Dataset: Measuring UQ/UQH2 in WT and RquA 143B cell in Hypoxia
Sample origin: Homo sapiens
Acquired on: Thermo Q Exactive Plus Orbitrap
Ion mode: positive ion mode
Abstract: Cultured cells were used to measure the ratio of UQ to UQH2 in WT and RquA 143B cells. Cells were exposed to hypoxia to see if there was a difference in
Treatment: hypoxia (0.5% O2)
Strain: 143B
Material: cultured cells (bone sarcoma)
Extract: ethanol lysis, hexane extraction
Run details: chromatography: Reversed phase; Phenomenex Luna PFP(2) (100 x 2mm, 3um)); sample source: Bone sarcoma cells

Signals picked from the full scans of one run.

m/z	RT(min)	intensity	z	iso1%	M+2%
848.657	0.47	2.0e5	1	50	-
651.534	0.47	2.0e5	-	-	-
612.607	0.47	1.0e6	1	43	-
614.622	0.47	1.0e6	1	42	17
632.635	0.47	2.6e5	1	42	-
630.619	0.47	2.4e5	-	-	-
610.594	0.47	2.2e5	1	41	-
780.455	0.48	4.0e5	-	-	-
648.379	0.48	1.3e6	1	32	-
692.408	0.48	1.0e6	1	36	-
652.412	0.48	1.0e6	1	26	6
736.432	0.48	7.7e5	1	37	-
696.438	0.48	6.0e5	-	-	-
740.448	0.48	2.5e5	-	-	-
697.452	0.48	1.8e5	-	-	-
608.384	0.48	1.3e6	1	27	-
604.353	0.48	1.3e6	1	33	-
731.596	0.50	2.9e5	-	-	-
904.590	0.52	1.8e5	-	-	-
627.534	0.53	4.5e5	1	43	-
731.597	0.53	2.8e5	-	-	-
731.613	0.55	2.7e5	-	-	-
647.459	0.57	2.3e5	1	44	11
663.453	0.58	6.0e5	1	46	11
790.618	0.60	3.1e5	-	-	-
808.534	0.62	1.9e5	-	-	-
786.005	0.63	5.4e5	-	-	-
807.512	0.63	5.1e5	2	97	-
829.531	0.63	4.6e5	2	87	-
852.046	0.63	3.1e5	2	54	-
873.556	0.63	2.6e5	2	89	-
763.492	0.64	5.9e5	2	95	-
785.507	0.64	5.0e5	-	-	-
851.540	0.64	3.3e5	1	50	-
764.481	0.64	2.4e5	-	-	-
741.478	0.64	7.0e5	2	84	-
719.466	0.65	7.2e5	2	83	-
697.453	0.65	7.4e5	2	79	-
653.929	0.66	4.2e5	-	-	-
675.440	0.67	6.9e5	2	68	-
785.610	0.67	2.8e5	-	-	-
653.428	0.67	6.5e5	1	27	-
631.414	0.67	5.0e5	2	61	-
609.400	0.67	2.9e5	2	71	-
632.636	0.68	2.9e5	1	38	19
630.622	0.68	2.9e5	1	44	-
738.543	0.71	3.1e5	1	48	-
887.569	0.71	2.7e5	-	-	-
731.598	0.71	2.5e5	-	-	-
760.585	0.71	1.6e7	1	48	-
790.636	0.71	5.2e5	-	-	-
733.579	0.71	1.9e5	-	-	-
843.548	0.71	2.1e5	2	91	-
839.643	0.71	2.0e5	-	-	-
806.586	0.73	2.7e5	-	-	-
818.599	0.73	2.9e5	1	56	-
714.546	0.73	2.8e5	-	-	-
832.583	0.73	5.2e5	-	-	-
767.573	0.73	2.2e5	-	-	-
756.552	0.74	1.6e6	1	44	-
766.569	0.74	4.2e5	-	-	-
833.583	0.74	2.8e5	-	-	-
837.683	0.74	2.2e5	-	-	-
782.568	0.74	4.5e6	1	49	-
742.572	0.74	8.6e5	1	42	-
808.582	0.74	8.6e5	1	50	-
740.556	0.74	3.7e5	1	49	-
790.553	0.74	3.3e5	-	-	-
909.543	0.74	2.7e5	-	-	-
878.577	0.74	3.2e5	1	50	-
919.543	0.74	2.3e5	-	-	-
828.810	0.75	3.6e5	1	15	-
692.835	0.76	5.3e5	1	13	-
896.800	0.76	3.4e5	1	18	38
702.864	0.76	3.1e6	1	12	4
770.851	0.76	2.2e6	1	13	-
624.848	0.76	6.5e5	1	9	33
760.821	0.76	4.1e5	1	14	-
644.832	0.76	3.1e5	1	14	16
964.785	0.76	2.7e5	-	-	-
872.830	0.76	2.4e5	-	-	-
628.860	0.76	2.0e5	1	26	10
634.877	0.76	4.0e6	1	11	4
838.836	0.76	2.0e6	1	13	5
906.826	0.76	1.8e6	1	15	5
974.814	0.76	1.3e6	1	15	6
904.562	0.76	2.8e5	-	-	-
712.818	0.76	2.5e5	-	-	-
940.822	0.76	2.2e5	1	23	-
837.541	0.76	1.9e5	-	-	-
780.804	0.76	1.9e5	1	15	-
798.627	0.76	1.8e5	-	-	-
804.844	0.76	1.8e5	1	13	-
814.536	0.77	5.5e5	1	46	-
918.540	0.77	4.7e5	-	-	-
986.526	0.77	2.3e5	1	56	-
931.524	0.77	1.9e5	-	-	-
972.527	0.77	1.9e5	-	-	-
816.557	0.77	1.8e5	1	46	-
850.552	0.77	1.2e6	1	48	-
